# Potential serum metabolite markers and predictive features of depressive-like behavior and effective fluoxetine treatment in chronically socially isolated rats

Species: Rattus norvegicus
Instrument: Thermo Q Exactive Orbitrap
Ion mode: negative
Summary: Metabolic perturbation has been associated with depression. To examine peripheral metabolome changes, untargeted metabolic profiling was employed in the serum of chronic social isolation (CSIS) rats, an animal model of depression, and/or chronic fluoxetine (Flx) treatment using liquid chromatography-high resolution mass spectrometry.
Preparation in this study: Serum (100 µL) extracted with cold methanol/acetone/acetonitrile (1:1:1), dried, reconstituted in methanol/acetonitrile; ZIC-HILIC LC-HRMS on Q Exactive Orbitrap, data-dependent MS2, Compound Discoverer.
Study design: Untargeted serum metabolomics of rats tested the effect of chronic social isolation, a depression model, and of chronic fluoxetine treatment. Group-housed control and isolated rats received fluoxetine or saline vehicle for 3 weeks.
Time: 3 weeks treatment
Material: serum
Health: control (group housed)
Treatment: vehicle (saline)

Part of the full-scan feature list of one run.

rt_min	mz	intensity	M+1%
8.65	116.908	2.0e5	-
8.65	116.930	1.8e5	-
8.65	117.021	1.4e5	-
8.65	231.992	8.1e4	-
8.65	72.993	8.0e4	-
8.65	173.010	6.6e4	-
8.65	116.036	6.5e4	-
8.65	140.987	6.1e4	-
8.65	130.931	5.9e4	-
8.65	78.919	5.6e4	-
8.65	89.034	5.3e4	-
8.65	99.010	4.6e4	-
8.65	104.045	2.4e4	-
8.65	116.073	2.2e4	-
8.65	89.009	2.0e4	-
8.65	111.010	1.9e4	-
8.65	285.031	1.9e4	-
8.70	147.031	3.6e5	-
8.70	231.932	2.9e5	-
8.70	86.000	2.6e5	-
8.70	66.010	1.0e5	-
8.70	774.840	9.6e4	115
8.70	133.052	7.3e4	-
8.70	120.902	6.6e4	-
8.70	96.010	5.7e4	-
8.70	135.972	4.5e4	-
8.70	171.948	4.1e4	-
8.70	232.932	3.0e4	-
8.70	103.005	2.8e4	-
8.70	205.072	2.0e4	-
8.70	117.930	1.5e4	-
8.70	189.077	9.2e3	-
8.76	190.929	1.9e5	-
8.76	293.049	8.2e4	-
8.76	227.140	4.2e4	-
8.76	430.173	4.1e4	-
8.76	98.026	2.7e4	-
8.76	235.926	2.7e4	-
8.76	114.021	2.6e4	-
8.76	175.062	2.6e4	-
8.76	126.021	2.3e4	-
8.76	130.052	1.8e4	-
8.82	855.660	5.1e5	59
8.82	103.041	3.7e5	-
8.82	137.106	2.1e5	-
8.82	361.107	2.0e5	-
8.82	293.176	1.4e5	21
8.82	145.063	9.7e4	-
8.82	223.040	8.0e4	-
8.82	230.012	5.6e4	-
8.82	131.047	4.0e4	-
8.82	120.014	3.1e4	-
8.87	829.645	1.7e5	-
8.87	773.583	1.4e5	47
8.87	831.660	1.3e5	50
8.87	827.629	7.8e4	-
8.87	803.628	5.2e4	-
8.87	116.051	4.1e4	-
8.93	124.016	4.3e5	-
8.93	775.598	2.1e5	56
8.93	497.075	3.9e4	-
8.93	125.026	2.9e4	-
8.98	175.037	4.7e5	-
8.98	271.070	3.4e5	-
8.98	117.055	2.7e5	-
8.98	132.031	2.7e5	-
8.98	845.675	7.5e4	-
8.98	143.071	7.4e4	-
8.98	90.020	3.9e4	-
8.98	191.057	2.8e4	-
9.04	378.242	3.8e5	-
9.04	180.034	1.1e5	-
9.04	65.371	1.0e5	-
9.04	146.047	5.1e4	-
9.04	205.036	3.0e4	-
9.04	148.034	2.4e4	-
9.09	124.009	1.6e5	-
9.15	227.078	4.2e5	-
9.15	63.152	2.8e5	-
9.15	62.817	2.6e5	-
9.15	608.358	2.2e5	-
9.15	266.088	2.2e5	-
9.15	494.325	8.7e4	-
9.15	265.119	7.4e4	-
9.15	279.233	7.4e4	-
9.20	552.331	3.1e5	-
9.20	135.086	2.8e5	-
9.20	720.394	2.7e5	-
9.20	562.316	2.5e5	-
9.20	60.038	1.7e5	-
9.20	256.059	1.6e5	-
9.20	158.083	5.9e4	-
9.20	258.056	5.0e4	-
9.26	478.294	4.3e5	34
9.26	154.059	3.7e5	-
9.26	255.233	3.4e5	-
9.26	540.366	3.2e5	-
9.26	544.317	1.6e5	-
9.26	112.017	3.2e4	-
9.26	166.015	3.1e4	-
9.31	61.988	3.5e5	-
9.31	466.294	2.7e5	-
9.31	242.052	2.5e5	-
9.31	231.932	2.2e5	-
9.31	604.325	1.7e5	-
9.37	578.302	4.7e5	36
9.37	378.241	4.2e5	-
9.37	594.296	4.0e5	-
9.37	544.336	3.6e5	-
9.37	152.987	3.5e5	-
9.37	89.028	2.9e5	-
9.37	136.864	2.4e5	-
9.37	198.809	2.3e5	-
9.37	355.067	2.2e5	-
9.37	380.257	1.2e5	-
9.37	275.054	9.5e4	-
9.37	734.364	8.6e4	-
9.37	89.048	8.3e4	-
9.37	457.236	5.3e4	-
9.42	526.351	4.8e5	-
9.42	285.061	3.9e5	-
9.42	125.874	2.7e5	-
9.42	86.000	2.5e5	-
9.42	339.898	2.3e5	-
9.42	341.895	2.0e5	-
9.42	127.871	1.7e5	-
9.42	305.918	1.3e5	-
9.42	66.010	9.9e4	-
9.42	116.037	7.5e4	-
9.42	111.021	5.8e4	-
9.42	92.976	5.7e4	-
9.42	113.001	3.2e4	-
9.48	570.297	3.3e5	-
9.48	303.921	2.0e5	-
9.53	214.948	3.3e5	-
9.53	214.998	3.0e5	-
9.53	535.049	2.3e5	-
9.53	719.108	1.4e5	-
9.53	268.036	1.2e5	-
9.53	125.026	7.9e4	-
9.53	89.002	7.0e4	-
9.59	217.016	4.4e5	-
9.59	165.041	3.9e5	-
9.59	717.110	3.1e5	-
9.59	85.030	3.1e5	-
9.59	376.039	2.5e5	-
9.59	323.036	2.5e5	-
9.59	374.042	1.7e5	-
9.59	321.039	1.6e5	-
9.59	95.015	9.5e4	-
9.59	71.013	8.0e4	-
9.64	94.926	5.6e5	-
9.64	246.991	5.0e5	-
9.64	215.067	4.3e5	-
9.64	292.141	3.0e5	-
9.64	170.834	2.3e5	-
9.64	291.066	2.3e5	-
9.64	223.046	1.8e5	-
9.64	165.837	1.8e5	-
9.64	537.046	1.8e5	-
9.64	447.061	1.4e5	-
9.64	96.923	1.3e5	-
9.64	484.042	1.3e5	-
9.64	121.031	6.7e4	-
9.69	75.009	4.4e5	-
9.69	130.089	3.8e5	-
9.69	133.015	3.0e5	-
9.69	483.044	1.6e5	-
9.69	328.117	1.4e5	-
9.69	482.046	1.2e5	-
9.69	588.051	1.1e5	-
9.69	367.106	1.1e5	-
9.69	590.050	1.1e5	-
9.69	89.034	5.0e4	-
9.75	247.040	3.3e5	-
9.75	259.816	2.0e5	-
9.75	131.047	5.4e4	-
9.80	245.114	3.9e5	-
9.80	466.984	1.9e5	-
9.80	227.104	7.6e4	-
9.80	658.000	4.9e4	-
9.86	112.988	4.9e5	-
9.86	568.995	1.0e5	-
9.86	756.505	6.3e4	78
9.86	649.499	5.5e4	-
9.86	834.677	4.4e4	186
9.91	515.993	3.8e5	45
9.91	461.991	2.9e5	-
9.91	407.990	2.7e5	-
9.91	499.655	2.6e5	-
9.91	353.988	2.4e5	-
9.91	491.488	2.4e5	-
9.91	624.995	2.3e5	-
9.91	622.000	2.2e5	-
9.91	498.325	2.0e5	-
9.91	497.659	1.8e5	-
9.91	410.984	1.8e5	-
9.91	693.335	1.4e5	-
9.91	514.994	1.3e5	-
9.91	677.001	1.3e5	-
